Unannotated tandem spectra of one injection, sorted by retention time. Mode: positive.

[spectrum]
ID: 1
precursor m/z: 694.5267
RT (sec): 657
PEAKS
380.2708 / 91; 389.2759 / 76; 402.2837 / 70; 409.2925 / 75; 431.3066 / 71;
431.8069 / 67; 433.3063 / 62; 438.3181 / 81; 467.3364 / 62; 489.3491 / 100;
489.8511 / 77; 518.3742 / 70; 563.4115 / 65; 692.5051 / 71

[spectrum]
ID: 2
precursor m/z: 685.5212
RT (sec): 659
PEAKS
175.1440 / 40; 313.2151 / 40; 331.2284 / 40; 380.2651 / 61; 389.2723 / 65;
409.2881 / 54; 438.3121 / 83; 447.3174 / 100; 467.3349 / 44; 496.3575 / 46;
505.3623 / 57; 563.4080 / 48; 621.4519 / 55; 679.4993 / 53

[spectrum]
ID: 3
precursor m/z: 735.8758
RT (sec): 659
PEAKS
186.1348 / 2; 361.2365 / 2; 409.2856 / 2; 424.7881 / 2; 505.3623 / 2;
679.4988 / 2; 686.8427 / 9; 687.1743 / 14; 687.5063 / 10; 687.8459 / 5;
688.1747 / 5; 716.8646 / 2; 733.5341 / 2; 735.8758 / 100

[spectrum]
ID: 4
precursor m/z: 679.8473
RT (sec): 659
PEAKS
117.0981 / 51; 351.2421 / 64; 380.2658 / 87; 389.2724 / 60; 409.2870 / 91;
409.7934 / 57; 438.3129 / 86; 438.8123 / 50; 447.3191 / 100; 467.3360 / 89;
467.8366 / 73; 496.3573 / 58; 505.3634 / 71; 525.3815 / 57

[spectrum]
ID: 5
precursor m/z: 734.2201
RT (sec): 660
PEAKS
361.2404 / 10; 395.2745 / 8; 409.2872 / 9; 419.2865 / 9; 438.3116 / 8;
447.3139 / 9; 453.3175 / 16; 467.3360 / 9; 563.3986 / 9; 686.8360 / 80;
687.1691 / 100; 687.5038 / 43; 687.8423 / 26; 688.1745 / 16

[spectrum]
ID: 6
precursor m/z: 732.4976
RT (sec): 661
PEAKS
117.0978 / 10; 175.1426 / 10; 186.1332 / 11; 366.2498 / 12; 395.2685 / 10;
424.7893 / 10; 453.3133 / 13; 511.3606 / 14; 511.8632 / 11; 686.8355 / 82;
687.1707 / 100; 687.5060 / 62; 687.8367 / 36; 688.1761 / 13

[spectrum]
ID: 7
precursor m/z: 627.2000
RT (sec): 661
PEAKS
109.0846 / 19; 273.2005 / 15; 355.0001 / 17; 409.2836 / 17; 431.2991 / 17;
433.2955 / 17; 461.3072 / 27; 516.8843 / 18; 602.3635 / 18; 620.9333 / 18;
624.4136 / 28; 624.4566 / 16; 625.4111 / 16; 627.2035 / 100

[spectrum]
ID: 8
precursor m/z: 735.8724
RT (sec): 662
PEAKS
395.2706 / 1; 438.3091 / 2; 453.3158 / 1; 453.8130 / 1; 467.3326 / 1;
482.3353 / 1; 496.3585 / 1; 511.3583 / 1; 686.8346 / 3; 687.1730 / 6;
687.5037 / 6; 687.8408 / 2; 733.5219 / 1; 735.8716 / 100

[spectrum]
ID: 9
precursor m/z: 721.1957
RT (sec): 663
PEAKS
331.2253 / 3; 389.2657 / 3; 496.3480 / 4; 549.3913 / 5; 563.4033 / 3;
685.9769 / 4; 701.5145 / 7; 701.8459 / 8; 702.1766 / 7; 702.5101 / 3;
716.5398 / 3; 719.0146 / 3; 719.2673 / 3; 721.1951 / 100

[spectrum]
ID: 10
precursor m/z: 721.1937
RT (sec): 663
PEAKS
108.0898 / 2; 175.1424 / 2; 380.2699 / 2; 389.2711 / 2; 402.2788 / 2;
447.3184 / 2; 467.3353 / 2; 517.3740 / 2; 547.8970 / 2; 576.4120 / 2;
701.5101 / 4; 701.8409 / 4; 719.0057 / 2; 721.1941 / 100

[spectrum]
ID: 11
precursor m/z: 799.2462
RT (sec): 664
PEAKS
238.1578 / 4; 461.3036 / 4; 533.3786 / 4; 686.8449 / 5; 687.1702 / 7;
687.4866 / 5; 687.5186 / 5; 721.1810 / 4; 735.5509 / 5; 735.8622 / 5;
750.5491 / 11; 750.8832 / 9; 751.2092 / 6; 799.2473 / 100

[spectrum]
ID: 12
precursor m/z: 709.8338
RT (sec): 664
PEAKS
467.3202 / 6; 674.4908 / 6; 686.8353 / 69; 687.1697 / 100; 687.5022 / 53;
687.8381 / 30; 688.1718 / 10; 688.5142 / 10; 706.1809 / 33; 706.5150 / 31;
706.8508 / 28; 707.1832 / 13; 707.5080 / 17; 708.0089 / 7

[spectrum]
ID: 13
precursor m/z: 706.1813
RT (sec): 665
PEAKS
117.0938 / 7; 233.1893 / 6; 409.2880 / 9; 447.3100 / 8; 496.3542 / 7;
505.3538 / 6; 525.8851 / 6; 686.8332 / 67; 687.1664 / 50; 687.5048 / 32;
687.8359 / 9; 702.5162 / 16; 703.1766 / 7; 706.1809 / 100

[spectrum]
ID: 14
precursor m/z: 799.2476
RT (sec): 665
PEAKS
403.2639 / 5; 432.2822 / 4; 686.8382 / 12; 687.1690 / 10; 687.4898 / 7;
721.8438 / 5; 735.5435 / 6; 735.8708 / 6; 750.2064 / 8; 750.5462 / 13;
750.8776 / 9; 751.2109 / 6; 795.5828 / 6; 799.2470 / 100

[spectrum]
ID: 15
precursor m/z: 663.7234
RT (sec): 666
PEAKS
103.0854 / 12; 144.0841 / 13; 201.1403 / 11; 380.2635 / 10; 418.2604 / 9;
448.3072 / 8; 454.3085 / 9; 496.3550 / 9; 504.3361 / 8; 505.8462 / 8;
533.3738 / 9; 540.3732 / 9; 659.5041 / 9; 663.7226 / 100

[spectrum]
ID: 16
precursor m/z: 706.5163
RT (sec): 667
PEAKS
380.2663 / 3; 389.2659 / 4; 409.2823 / 3; 438.3028 / 4; 467.3315 / 3;
467.8275 / 3; 505.3565 / 5; 525.3697 / 3; 686.8333 / 19; 687.1713 / 13;
687.5026 / 5; 687.8365 / 3; 703.0112 / 4; 706.5191 / 100

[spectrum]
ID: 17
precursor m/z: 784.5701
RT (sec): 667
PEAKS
347.2237 / 4; 410.7828 / 4; 468.3145 / 3; 475.3325 / 5; 686.8338 / 3;
720.8549 / 7; 721.1919 / 4; 735.5267 / 14; 735.8695 / 11; 736.2055 / 10;
736.5397 / 5; 736.8777 / 3; 782.2368 / 3; 784.5714 / 100

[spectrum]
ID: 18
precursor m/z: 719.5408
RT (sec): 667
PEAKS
344.2376 / 73; 375.2507 / 91; 380.2621 / 69; 389.2664 / 69; 409.2856 / 74;
431.2966 / 100; 438.3103 / 89; 467.3316 / 100; 489.3465 / 69; 489.8502 / 71;
496.3493 / 88; 505.3596 / 75; 607.4368 / 84; 679.4888 / 80

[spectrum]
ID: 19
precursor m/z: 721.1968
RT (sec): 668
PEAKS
375.2554 / 1; 402.2822 / 1; 409.2864 / 2; 433.3013 / 1; 438.3118 / 1;
438.8096 / 1; 447.3181 / 1; 460.3266 / 2; 467.3341 / 2; 489.3464 / 1;
496.3557 / 1; 518.8713 / 1; 621.4581 / 1; 721.1967 / 100

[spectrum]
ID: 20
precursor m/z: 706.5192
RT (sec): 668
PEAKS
117.0962 / 2; 389.2668 / 3; 409.2864 / 3; 467.3367 / 3; 496.3553 / 2;
496.8540 / 2; 505.3606 / 2; 554.3990 / 2; 563.4044 / 2; 621.4551 / 2;
686.8388 / 6; 687.1729 / 2; 687.5002 / 2; 706.5203 / 100

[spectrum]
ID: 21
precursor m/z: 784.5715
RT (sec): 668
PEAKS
99.0851 / 2; 186.1313 / 2; 410.2844 / 2; 417.2824 / 2; 431.8018 / 2;
497.3474 / 3; 591.4109 / 4; 613.4377 / 2; 707.1940 / 2; 735.5326 / 5;
735.8699 / 11; 736.2062 / 10; 736.8776 / 4; 784.5737 / 100

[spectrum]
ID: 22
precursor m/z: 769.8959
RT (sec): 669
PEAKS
330.2157 / 3; 402.2820 / 3; 467.3473 / 3; 504.3449 / 3; 505.3561 / 3;
590.4098 / 3; 706.1740 / 3; 720.8608 / 17; 721.1898 / 10; 721.5314 / 13;
721.8657 / 11; 723.5175 / 2; 738.5313 / 3; 769.8958 / 100

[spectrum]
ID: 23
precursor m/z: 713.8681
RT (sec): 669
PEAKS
115.0811 / 53; 117.0982 / 57; 157.1088 / 66; 208.1458 / 55; 438.3128 / 62;
447.3171 / 55; 460.3223 / 59; 467.3291 / 100; 489.3418 / 81; 496.3521 / 55;
687.4979 / 52; 711.2618 / 66; 711.5087 / 74; 711.8406 / 58

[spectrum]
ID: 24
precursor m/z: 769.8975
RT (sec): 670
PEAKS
424.2978 / 3; 463.3124 / 3; 504.3631 / 3; 591.4144 / 3; 591.9093 / 3;
706.1987 / 2; 706.5170 / 2; 720.8638 / 11; 721.0024 / 2; 721.1976 / 15;
721.5319 / 14; 721.8668 / 4; 722.2036 / 4; 769.8995 / 100

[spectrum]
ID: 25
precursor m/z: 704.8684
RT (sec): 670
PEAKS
380.2651 / 91; 389.2679 / 81; 400.2821 / 51; 409.2898 / 74; 438.3109 / 64;
447.3159 / 66; 467.3315 / 100; 496.3546 / 70; 496.8551 / 65; 505.3623 / 76;
525.3804 / 64; 554.4005 / 57; 621.4507 / 80; 679.4928 / 72

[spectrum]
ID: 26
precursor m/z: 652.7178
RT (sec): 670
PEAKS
99.0845 / 8; 157.1314 / 13; 315.2050 / 8; 395.2696 / 8; 401.7222 / 8;
451.2799 / 10; 469.3029 / 9; 474.6562 / 15; 505.3515 / 10; 563.3923 / 9;
576.4107 / 8; 613.4282 / 9; 616.2164 / 8; 652.7183 / 100

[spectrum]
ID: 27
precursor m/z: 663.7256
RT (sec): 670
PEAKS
158.9720 / 19; 169.0658 / 10; 346.2153 / 12; 409.2893 / 11; 426.2892 / 9;
429.2126 / 17; 438.3102 / 16; 467.3335 / 9; 489.3416 / 13; 495.8508 / 14;
496.3580 / 13; 583.4260 / 10; 661.4819 / 10; 663.7251 / 100

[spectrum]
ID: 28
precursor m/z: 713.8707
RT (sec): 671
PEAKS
117.0965 / 71; 380.2624 / 45; 389.2743 / 52; 402.2795 / 45; 409.2888 / 58;
431.3019 / 76; 447.3159 / 72; 460.3221 / 67; 467.3290 / 48; 489.8500 / 47;
518.3706 / 50; 547.3895 / 58; 711.2498 / 67; 711.5087 / 100

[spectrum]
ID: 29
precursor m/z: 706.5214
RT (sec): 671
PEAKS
233.1869 / 1; 380.2660 / 1; 389.2713 / 2; 409.2865 / 2; 438.3111 / 2;
438.8108 / 1; 447.3130 / 2; 467.3321 / 1; 467.8340 / 2; 496.3548 / 1;
505.3643 / 1; 525.3795 / 1; 554.3978 / 1; 706.5211 / 100

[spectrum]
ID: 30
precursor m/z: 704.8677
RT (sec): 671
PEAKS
380.2646 / 60; 389.2726 / 47; 409.2893 / 83; 409.7884 / 39; 438.3118 / 73;
438.8115 / 59; 447.3188 / 64; 467.3324 / 100; 467.8339 / 46; 505.3630 / 68;
525.3790 / 44; 554.4002 / 64; 622.4553 / 39; 679.4919 / 49

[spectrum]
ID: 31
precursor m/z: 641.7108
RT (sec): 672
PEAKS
133.0924 / 8; 343.2733 / 8; 373.2551 / 11; 432.8093 / 9; 437.2067 / 8;
475.0157 / 8; 490.8345 / 8; 525.3708 / 8; 532.8658 / 8; 535.3828 / 8;
551.0491 / 8; 583.4128 / 8; 639.4089 / 10; 641.7108 / 100

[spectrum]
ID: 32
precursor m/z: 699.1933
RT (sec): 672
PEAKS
117.0973 / 72; 313.2174 / 47; 380.2678 / 51; 389.2677 / 61; 409.2894 / 98;
438.3119 / 100; 447.3132 / 78; 467.3332 / 79; 467.8325 / 63; 496.3514 / 50;
496.8587 / 48; 505.3600 / 59; 525.8789 / 51; 679.5051 / 47

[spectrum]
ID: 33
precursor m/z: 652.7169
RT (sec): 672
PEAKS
251.0293 / 7; 409.7791 / 7; 411.2585 / 16; 454.2972 / 9; 467.3313 / 10;
489.3322 / 10; 518.3699 / 10; 525.3799 / 12; 526.3657 / 7; 612.9421 / 7;
621.4282 / 9; 626.2154 / 9; 629.9421 / 9; 652.7141 / 100

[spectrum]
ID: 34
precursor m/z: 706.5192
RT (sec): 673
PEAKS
380.2644 / 2; 389.2697 / 2; 409.2864 / 2; 409.7895 / 1; 438.3075 / 2;
447.3145 / 2; 467.3311 / 2; 496.3533 / 1; 505.3593 / 1; 525.3784 / 1;
563.4058 / 1; 621.4498 / 2; 679.4961 / 1; 706.5195 / 100

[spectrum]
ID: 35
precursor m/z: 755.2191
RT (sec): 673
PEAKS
186.1272 / 3; 380.7685 / 2; 409.2848 / 4; 424.2893 / 2; 438.3111 / 4;
689.4991 / 3; 706.1833 / 19; 706.5167 / 17; 706.8511 / 19; 707.1848 / 8;
707.5215 / 6; 707.8439 / 2; 735.8577 / 3; 755.2189 / 100

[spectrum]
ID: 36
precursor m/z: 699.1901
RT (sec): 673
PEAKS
342.2334 / 42; 351.2440 / 54; 371.2585 / 40; 380.2659 / 58; 389.2676 / 45;
409.2861 / 92; 409.7865 / 42; 438.3093 / 100; 447.3161 / 71; 467.3347 / 88;
467.8293 / 81; 496.3550 / 51; 505.3600 / 44; 583.4178 / 46

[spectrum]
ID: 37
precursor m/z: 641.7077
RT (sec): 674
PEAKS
264.1798 / 10; 273.1174 / 11; 371.2373 / 12; 373.2520 / 10; 446.3040 / 13;
446.3393 / 11; 476.3099 / 10; 478.6736 / 9; 490.3353 / 10; 525.3780 / 15;
526.8647 / 10; 591.4218 / 12; 611.3579 / 10; 641.7054 / 100

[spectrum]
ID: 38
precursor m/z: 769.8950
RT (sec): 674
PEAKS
371.2627 / 2; 417.2855 / 2; 445.2947 / 2; 446.3051 / 4; 447.3130 / 2;
467.3278 / 2; 475.3283 / 3; 505.3591 / 2; 706.5220 / 2; 720.8541 / 6;
721.1971 / 6; 721.5276 / 6; 721.8563 / 3; 769.8948 / 100

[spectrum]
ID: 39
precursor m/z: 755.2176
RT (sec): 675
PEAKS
402.2751 / 2; 424.2896 / 3; 447.3156 / 2; 482.3392 / 2; 525.8791 / 2;
706.1847 / 9; 706.5188 / 17; 706.7848 / 2; 706.8524 / 22; 707.1852 / 6;
707.5195 / 6; 735.5450 / 2; 737.5402 / 2; 755.2177 / 100

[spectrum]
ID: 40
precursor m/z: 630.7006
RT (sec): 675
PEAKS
158.9715 / 30; 193.0190 / 14; 294.9618 / 21; 418.2924 / 14; 431.2849 / 21;
482.3425 / 16; 496.3401 / 14; 504.3533 / 17; 516.3669 / 14; 574.9278 / 14;
606.9268 / 16; 624.4479 / 17; 627.9751 / 15; 630.7047 / 100

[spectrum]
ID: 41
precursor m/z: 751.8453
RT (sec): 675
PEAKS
366.2452 / 8; 409.7893 / 9; 467.3283 / 9; 482.3284 / 11; 525.8776 / 9;
651.4574 / 8; 679.5009 / 10; 706.1835 / 95; 706.5159 / 100; 706.8521 / 85;
707.1843 / 44; 707.5194 / 19; 707.8530 / 8; 737.5370 / 11

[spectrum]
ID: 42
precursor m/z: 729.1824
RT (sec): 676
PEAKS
663.4808 / 3; 706.1832 / 78; 706.3441 / 5; 706.5193 / 100; 706.8513 / 53;
707.1116 / 5; 707.1852 / 40; 707.5190 / 15; 711.0114 / 4; 711.5054 / 5;
725.8688 / 4; 726.1957 / 9; 726.5407 / 4; 726.8677 / 6

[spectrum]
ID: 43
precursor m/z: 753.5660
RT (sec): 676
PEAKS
380.7669 / 8; 395.2671 / 8; 419.2901 / 7; 453.3154 / 9; 453.8087 / 8;
467.3387 / 10; 540.3776 / 11; 706.1820 / 100; 706.5186 / 88; 706.8513 / 54;
707.1862 / 30; 707.5183 / 16; 709.5076 / 10; 737.5430 / 7

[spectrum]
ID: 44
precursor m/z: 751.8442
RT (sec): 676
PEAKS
409.2884 / 7; 419.2785 / 7; 453.3149 / 8; 467.3300 / 13; 511.3600 / 14;
525.3768 / 8; 540.8884 / 7; 563.4020 / 7; 706.1840 / 72; 706.5185 / 100;
706.8522 / 66; 707.1832 / 22; 707.5193 / 10; 707.8438 / 8

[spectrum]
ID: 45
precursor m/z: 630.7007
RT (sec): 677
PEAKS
158.9717 / 16; 235.1664 / 11; 305.1652 / 19; 343.7877 / 14; 359.2363 / 13;
417.7925 / 11; 453.3148 / 14; 570.3940 / 15; 603.4460 / 12; 619.8166 / 12;
627.4222 / 12; 628.4435 / 13; 629.1215 / 11; 630.6989 / 100

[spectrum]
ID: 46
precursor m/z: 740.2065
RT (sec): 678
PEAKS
380.2667 / 6; 389.2630 / 8; 431.8028 / 6; 438.3110 / 6; 496.3579 / 5;
518.8679 / 9; 547.3912 / 6; 563.4019 / 6; 720.8638 / 10; 721.5272 / 12;
721.8622 / 10; 736.5328 / 6; 737.5328 / 6; 740.2076 / 100

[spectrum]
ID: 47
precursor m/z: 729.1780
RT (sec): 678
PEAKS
655.9844 / 4; 706.1838 / 100; 706.5175 / 99; 706.8524 / 88; 707.1843 / 36;
707.5208 / 24; 707.8536 / 9; 725.5281 / 14; 725.7736 / 6; 725.8101 / 4;
725.8671 / 19; 726.1932 / 26; 726.5379 / 9; 726.8687 / 9

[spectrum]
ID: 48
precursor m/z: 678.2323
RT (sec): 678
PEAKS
165.1076 / 11; 166.0900 / 12; 329.2106 / 11; 361.2293 / 12; 380.7747 / 12;
401.2787 / 12; 405.2663 / 13; 469.3242 / 12; 482.8407 / 11; 490.3303 / 16;
542.3680 / 14; 591.4066 / 11; 676.4732 / 14; 678.2300 / 100

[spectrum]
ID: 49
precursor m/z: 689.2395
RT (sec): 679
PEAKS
108.0917 / 25; 166.0951 / 13; 197.1219 / 14; 395.2714 / 14; 510.0211 / 14;
522.1925 / 14; 563.3984 / 14; 627.4667 / 13; 664.6381 / 13; 677.5439 / 13;
686.8329 / 100; 687.1703 / 70; 687.5002 / 63; 689.2382 / 99

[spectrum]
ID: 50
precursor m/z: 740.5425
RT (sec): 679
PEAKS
117.0959 / 3; 175.1396 / 3; 389.2682 / 3; 402.2740 / 3; 447.3173 / 3;
467.3349 / 4; 576.4254 / 3; 670.4902 / 3; 720.8676 / 4; 721.1910 / 4;
721.5316 / 5; 737.0236 / 3; 737.5349 / 3; 740.5446 / 100

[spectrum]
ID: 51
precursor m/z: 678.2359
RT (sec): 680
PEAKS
133.0898 / 11; 144.0896 / 10; 345.2126 / 9; 373.2514 / 15; 427.1777 / 11;
449.3014 / 11; 460.3325 / 9; 477.3311 / 9; 507.3231 / 16; 533.4108 / 10;
569.3900 / 15; 642.4211 / 10; 663.7534 / 9; 678.2355 / 100

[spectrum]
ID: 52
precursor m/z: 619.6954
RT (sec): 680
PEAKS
156.9974 / 14; 255.1687 / 18; 309.9631 / 16; 373.7596 / 18; 380.2768 / 15;
402.2872 / 15; 417.2854 / 20; 438.3124 / 15; 467.3290 / 15; 489.3369 / 15;
519.3542 / 20; 540.0401 / 27; 583.9225 / 15; 619.6920 / 100

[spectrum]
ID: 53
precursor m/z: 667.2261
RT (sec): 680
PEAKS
374.0479 / 9; 388.2643 / 8; 402.3111 / 6; 426.3045 / 7; 436.2871 / 7;
468.3273 / 7; 478.6828 / 7; 496.3395 / 8; 548.3816 / 9; 561.3295 / 6;
638.6073 / 7; 663.9684 / 14; 664.4778 / 10; 667.2299 / 100

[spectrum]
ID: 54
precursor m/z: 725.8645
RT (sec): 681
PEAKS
175.1398 / 4; 215.1546 / 4; 351.7415 / 4; 496.3486 / 5; 689.2261 / 6;
706.1821 / 38; 706.5165 / 38; 706.8510 / 15; 707.1844 / 6; 707.5129 / 4;
711.7544 / 4; 722.1889 / 4; 722.2655 / 4; 725.8648 / 100

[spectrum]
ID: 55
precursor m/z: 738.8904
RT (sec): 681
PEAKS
351.2439 / 60; 402.2778 / 78; 409.2848 / 74; 438.3076 / 100; 447.3105 / 62;
489.3401 / 61; 496.3553 / 63; 518.3636 / 71; 547.3893 / 66; 735.8732 / 92;
736.2086 / 65; 736.5333 / 67; 736.7678 / 96; 737.0301 / 88

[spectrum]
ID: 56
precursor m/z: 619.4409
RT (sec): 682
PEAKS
107.9760 / 33; 158.9710 / 52; 186.1323 / 34; 299.2113 / 35; 330.0602 / 32;
339.0158 / 35; 401.9711 / 41; 409.3465 / 30; 447.3451 / 30; 455.3081 / 30;
489.3522 / 39; 540.0383 / 51; 616.1885 / 30; 619.4457 / 100

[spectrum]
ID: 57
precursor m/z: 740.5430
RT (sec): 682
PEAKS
402.2765 / 3; 409.2923 / 1; 409.7877 / 2; 431.3015 / 2; 447.3120 / 2;
460.8297 / 2; 489.3410 / 2; 496.3511 / 2; 525.3699 / 2; 547.3951 / 2;
679.4977 / 2; 737.5417 / 2; 738.5482 / 2; 740.5441 / 100

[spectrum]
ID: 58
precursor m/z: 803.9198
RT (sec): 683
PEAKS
117.0954 / 8; 226.9558 / 5; 409.2869 / 5; 447.3123 / 6; 679.4920 / 5;
740.5574 / 6; 754.8685 / 11; 754.8762 / 8; 755.2134 / 18; 755.5610 / 10;
755.8851 / 5; 756.2268 / 6; 757.2524 / 4; 803.9186 / 100

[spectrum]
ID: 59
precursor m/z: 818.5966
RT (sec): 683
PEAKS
204.1655 / 8; 409.7858 / 11; 577.9143 / 8; 706.1935 / 18; 706.5287 / 15;
706.8513 / 19; 725.5314 / 14; 740.5395 / 13; 740.8738 / 12; 741.2084 / 13;
754.2137 / 9; 754.8729 / 15; 770.2127 / 11; 818.5933 / 100

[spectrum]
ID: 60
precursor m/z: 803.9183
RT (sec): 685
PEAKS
263.1798 / 3; 294.9453 / 4; 438.8077 / 5; 497.3487 / 5; 525.4018 / 3;
621.4575 / 5; 706.5257 / 4; 740.5443 / 9; 754.8925 / 7; 755.2153 / 17;
755.5475 / 15; 755.8887 / 6; 756.2103 / 4; 803.9191 / 100

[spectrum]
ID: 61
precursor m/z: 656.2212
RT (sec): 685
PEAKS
244.8341 / 8; 391.9359 / 9; 468.8421 / 10; 489.9048 / 9; 526.3638 / 9;
526.8701 / 8; 555.3921 / 9; 583.9545 / 8; 589.6854 / 8; 606.4268 / 12;
627.4404 / 12; 634.9753 / 8; 653.2854 / 8; 656.2179 / 100

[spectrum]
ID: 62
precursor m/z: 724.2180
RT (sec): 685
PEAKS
351.2361 / 53; 380.2661 / 47; 389.2708 / 54; 409.2870 / 57; 409.7918 / 63;
438.3077 / 49; 447.3175 / 69; 467.3312 / 63; 496.3536 / 73; 496.8579 / 44;
525.3760 / 43; 621.4485 / 55; 721.1977 / 100; 721.5304 / 69

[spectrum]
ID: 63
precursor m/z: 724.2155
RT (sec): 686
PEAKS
273.1988 / 57; 380.2631 / 93; 389.2690 / 78; 438.3099 / 100; 447.3168 / 59;
467.3325 / 99; 496.3558 / 80; 497.3608 / 63; 525.3766 / 58; 554.4001 / 61;
563.4069 / 74; 621.4517 / 65; 679.4987 / 67; 721.2042 / 54

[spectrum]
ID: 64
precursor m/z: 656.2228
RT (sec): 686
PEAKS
133.0930 / 6; 330.2169 / 8; 361.2298 / 8; 411.9468 / 6; 441.9873 / 6;
446.3001 / 6; 470.6708 / 6; 482.3420 / 7; 496.3612 / 10; 502.6822 / 6;
534.3678 / 7; 555.8871 / 11; 580.0656 / 7; 656.2181 / 100

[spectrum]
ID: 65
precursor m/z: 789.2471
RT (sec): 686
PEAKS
99.0863 / 5; 186.1322 / 8; 380.2599 / 7; 489.3334 / 5; 496.8670 / 5;
533.3768 / 5; 725.8696 / 5; 740.2141 / 14; 740.5468 / 21; 740.8777 / 18;
741.2169 / 7; 741.5429 / 7; 785.4606 / 5; 789.2443 / 100

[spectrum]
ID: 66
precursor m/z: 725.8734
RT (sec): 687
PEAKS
117.0968 / 2; 380.2652 / 2; 389.2727 / 2; 409.2920 / 3; 438.3115 / 3;
438.8140 / 2; 447.3183 / 3; 467.8302 / 2; 496.3572 / 2; 505.3658 / 1;
525.3805 / 2; 563.4106 / 1; 679.5026 / 2; 725.8740 / 100

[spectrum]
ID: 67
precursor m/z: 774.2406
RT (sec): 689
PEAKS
175.1426 / 8; 357.2427 / 7; 395.2723 / 8; 725.5367 / 40; 725.8736 / 69;
726.2079 / 42; 726.5428 / 23; 726.8840 / 8; 727.2120 / 11; 731.5262 / 8;
754.8986 / 15; 755.2166 / 18; 755.5497 / 8; 774.2379 / 100

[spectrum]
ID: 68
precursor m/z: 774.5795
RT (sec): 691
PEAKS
99.0856 / 5; 117.0982 / 4; 424.3035 / 5; 467.8338 / 4; 540.8918 / 4;
725.5496 / 12; 725.8790 / 42; 726.1196 / 4; 726.2088 / 40; 726.5421 / 13;
726.8830 / 12; 727.2080 / 4; 754.8984 / 7; 774.5778 / 100

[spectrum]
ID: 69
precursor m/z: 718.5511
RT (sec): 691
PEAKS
175.1416 / 37; 186.1361 / 66; 380.2685 / 43; 380.7708 / 38; 389.2741 / 39;
409.2935 / 85; 438.3177 / 77; 438.8224 / 39; 447.3256 / 47; 467.3355 / 100;
496.3604 / 67; 496.8638 / 60; 525.3798 / 50; 679.5012 / 40

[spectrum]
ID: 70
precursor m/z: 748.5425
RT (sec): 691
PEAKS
394.2866 / 5; 409.2973 / 7; 629.7852 / 6; 706.1865 / 8; 706.8485 / 9;
724.7900 / 6; 725.5445 / 83; 725.8749 / 100; 726.2125 / 78; 726.5438 / 43;
726.8801 / 15; 727.2061 / 11; 744.8859 / 13; 745.2302 / 8

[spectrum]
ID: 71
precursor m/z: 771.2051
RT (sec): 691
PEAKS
409.3054 / 10; 438.3202 / 9; 447.3158 / 9; 453.3196 / 11; 482.3539 / 11;
496.3647 / 9; 725.5417 / 95; 725.7252 / 10; 725.8773 / 100; 726.2134 / 61;
726.5480 / 36; 726.8827 / 20; 727.5492 / 11; 744.9034 / 10

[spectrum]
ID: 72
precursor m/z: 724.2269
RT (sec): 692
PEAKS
351.2464 / 42; 380.2705 / 61; 389.2762 / 73; 409.2934 / 44; 438.3157 / 62;
447.3204 / 92; 467.3364 / 100; 467.8430 / 48; 496.3616 / 59; 496.8619 / 48;
525.3875 / 42; 525.8881 / 43; 621.4590 / 45; 679.5048 / 54

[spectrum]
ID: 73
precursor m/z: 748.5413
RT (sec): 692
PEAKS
94.0691 / 7; 706.8566 / 6; 725.4689 / 6; 725.5432 / 89; 725.6666 / 8;
725.8779 / 100; 726.0270 / 11; 726.2125 / 95; 726.5472 / 26; 726.8823 / 27;
727.2312 / 14; 742.1920 / 6; 744.8901 / 8; 745.2250 / 10

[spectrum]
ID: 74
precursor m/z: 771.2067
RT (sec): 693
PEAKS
244.1817 / 10; 389.2834 / 11; 395.2701 / 10; 453.3218 / 12; 496.3631 / 11;
511.3651 / 16; 540.3865 / 14; 569.4213 / 11; 725.4484 / 11; 725.5405 / 100;
725.8773 / 95; 726.2123 / 94; 726.5451 / 37; 726.8808 / 10

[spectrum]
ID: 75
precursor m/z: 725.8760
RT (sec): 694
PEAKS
380.2691 / 2; 389.2751 / 2; 409.2914 / 2; 438.3155 / 2; 438.8160 / 2;
467.3363 / 2; 496.3588 / 2; 505.3671 / 2; 525.3838 / 2; 525.8857 / 2;
563.4121 / 2; 621.4564 / 1; 679.5023 / 2; 725.8762 / 100

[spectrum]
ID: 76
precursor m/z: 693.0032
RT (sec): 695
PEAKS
151.0899 / 20; 333.1999 / 19; 344.2308 / 18; 380.7487 / 17; 388.2621 / 18;
403.2610 / 17; 431.3729 / 18; 464.6604 / 17; 502.3615 / 17; 555.3883 / 22;
568.4372 / 19; 613.4462 / 18; 678.4899 / 17; 693.0042 / 100

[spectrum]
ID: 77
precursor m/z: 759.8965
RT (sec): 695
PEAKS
99.0850 / 7; 373.7571 / 5; 402.2739 / 6; 431.8120 / 6; 447.3219 / 6;
460.3191 / 7; 518.3708 / 6; 546.3907 / 8; 576.9039 / 6; 737.5435 / 8;
740.2092 / 10; 740.5527 / 12; 740.8917 / 7; 759.8976 / 100

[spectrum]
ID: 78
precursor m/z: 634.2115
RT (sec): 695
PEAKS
81.0753 / 19; 89.0657 / 15; 158.9728 / 17; 163.0035 / 22; 193.0237 / 15;
195.1341 / 15; 226.9674 / 16; 333.2026 / 14; 351.9112 / 15; 467.4403 / 15;
519.3580 / 14; 526.3586 / 17; 630.6845 / 16; 634.2114 / 100

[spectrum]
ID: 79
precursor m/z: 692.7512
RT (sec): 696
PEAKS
107.9917 / 12; 185.1294 / 10; 225.1561 / 9; 367.2497 / 9; 439.2943 / 9;
467.3438 / 11; 504.3584 / 13; 547.4740 / 11; 612.4208 / 10; 650.4455 / 13;
664.4761 / 10; 678.4881 / 16; 689.2706 / 15; 692.7525 / 100

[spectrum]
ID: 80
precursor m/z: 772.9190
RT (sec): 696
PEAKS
186.1343 / 15; 395.2773 / 10; 409.2932 / 11; 467.3298 / 12; 482.3383 / 12;
496.3508 / 12; 519.3853 / 13; 725.5378 / 86; 725.8722 / 100; 726.2103 / 50;
726.5390 / 44; 726.8685 / 14; 726.8825 / 11; 767.5528 / 12

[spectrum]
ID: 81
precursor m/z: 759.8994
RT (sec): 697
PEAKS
175.1409 / 4; 351.2427 / 4; 402.2812 / 4; 433.3033 / 5; 438.3125 / 4;
460.8248 / 3; 491.3432 / 4; 505.3607 / 4; 518.8715 / 4; 679.5078 / 4;
692.7429 / 4; 740.2172 / 5; 740.8752 / 5; 759.9008 / 100

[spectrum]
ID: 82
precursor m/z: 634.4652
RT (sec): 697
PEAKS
117.0969 / 15; 135.0387 / 14; 163.0091 / 19; 328.2447 / 14; 351.2488 / 15;
447.3308 / 24; 461.3370 / 15; 484.6747 / 15; 497.3483 / 15; 498.3640 / 15;
554.4077 / 20; 590.4597 / 18; 625.9476 / 14; 634.4641 / 100

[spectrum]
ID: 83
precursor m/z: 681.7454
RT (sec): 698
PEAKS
172.1215 / 10; 343.2470 / 13; 438.8251 / 10; 439.8293 / 11; 444.6539 / 10;
475.3191 / 11; 504.8628 / 16; 521.7003 / 10; 526.3695 / 11; 556.3927 / 10;
635.4405 / 15; 676.5499 / 11; 678.7460 / 11; 681.7488 / 100

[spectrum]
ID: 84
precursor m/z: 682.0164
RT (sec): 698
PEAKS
248.8559 / 18; 343.2432 / 22; 367.2514 / 20; 432.8044 / 18; 453.8200 / 18;
467.3233 / 19; 475.3412 / 25; 496.3960 / 24; 504.3773 / 22; 504.8641 / 21;
584.4427 / 22; 656.4888 / 23; 679.5151 / 17; 682.0123 / 100

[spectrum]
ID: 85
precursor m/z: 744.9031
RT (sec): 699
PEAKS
90.9901 / 7; 244.1817 / 9; 351.2529 / 8; 409.3000 / 6; 496.8672 / 8;
554.4211 / 7; 725.5568 / 32; 725.8929 / 48; 726.2244 / 15; 726.5561 / 12;
726.8963 / 10; 741.2421 / 14; 741.9051 / 8; 744.9037 / 100

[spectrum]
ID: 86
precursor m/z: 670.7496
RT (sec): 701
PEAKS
99.0909 / 9; 133.0957 / 13; 157.1114 / 9; 165.1099 / 9; 353.9160 / 8;
388.2708 / 13; 461.3184 / 10; 468.8325 / 9; 512.3647 / 9; 569.9265 / 11;
584.4171 / 8; 667.7474 / 14; 668.4512 / 9; 670.7474 / 100

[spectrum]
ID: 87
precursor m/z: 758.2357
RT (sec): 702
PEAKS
233.1897 / 45; 344.2289 / 45; 402.2728 / 56; 431.3008 / 44; 438.3069 / 61;
460.3251 / 59; 460.8207 / 44; 467.3291 / 100; 467.8335 / 52; 518.3708 / 52;
547.8829 / 45; 563.4108 / 45; 605.4464 / 45; 737.5349 / 49

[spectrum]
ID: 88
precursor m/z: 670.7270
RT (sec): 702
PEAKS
87.0547 / 11; 157.0017 / 9; 199.1090 / 10; 389.2674 / 11; 475.3157 / 9;
503.3387 / 10; 569.8862 / 10; 612.4426 / 13; 617.3229 / 11; 621.4308 / 12;
650.4498 / 10; 667.4279 / 21; 668.4469 / 11; 670.7275 / 100

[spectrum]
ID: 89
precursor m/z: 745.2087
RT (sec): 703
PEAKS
380.2585 / 2; 438.3070 / 4; 438.8079 / 3; 447.3147 / 2; 467.3250 / 3;
496.3459 / 5; 525.3719 / 3; 525.8762 / 2; 554.3910 / 2; 612.4355 / 2;
679.4890 / 2; 725.5065 / 2; 737.5195 / 2; 745.2098 / 100

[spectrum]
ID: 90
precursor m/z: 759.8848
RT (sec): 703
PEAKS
402.2762 / 2; 402.7761 / 2; 431.2989 / 2; 433.2922 / 2; 467.3281 / 2;
489.3423 / 3; 491.3396 / 2; 496.3443 / 3; 554.3962 / 2; 554.8954 / 2;
605.4323 / 2; 724.5231 / 2; 740.2635 / 2; 759.8849 / 100

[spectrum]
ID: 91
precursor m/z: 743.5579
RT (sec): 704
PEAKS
175.1391 / 58; 380.2595 / 92; 389.2656 / 84; 409.2812 / 82; 409.7840 / 61;
438.3070 / 81; 447.3115 / 62; 467.3265 / 100; 467.8336 / 89; 496.3510 / 98;
496.8532 / 97; 505.3530 / 79; 525.3730 / 64; 621.4449 / 77

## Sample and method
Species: Mus musculus
Instrument: maXis
Study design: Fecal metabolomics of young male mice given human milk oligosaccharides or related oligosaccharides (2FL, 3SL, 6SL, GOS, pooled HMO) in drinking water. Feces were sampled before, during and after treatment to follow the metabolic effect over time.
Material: feces
Method: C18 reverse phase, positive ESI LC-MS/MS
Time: day after treatment: d12
Treatment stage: Post-treatment
Treatment: drinking water only (control)
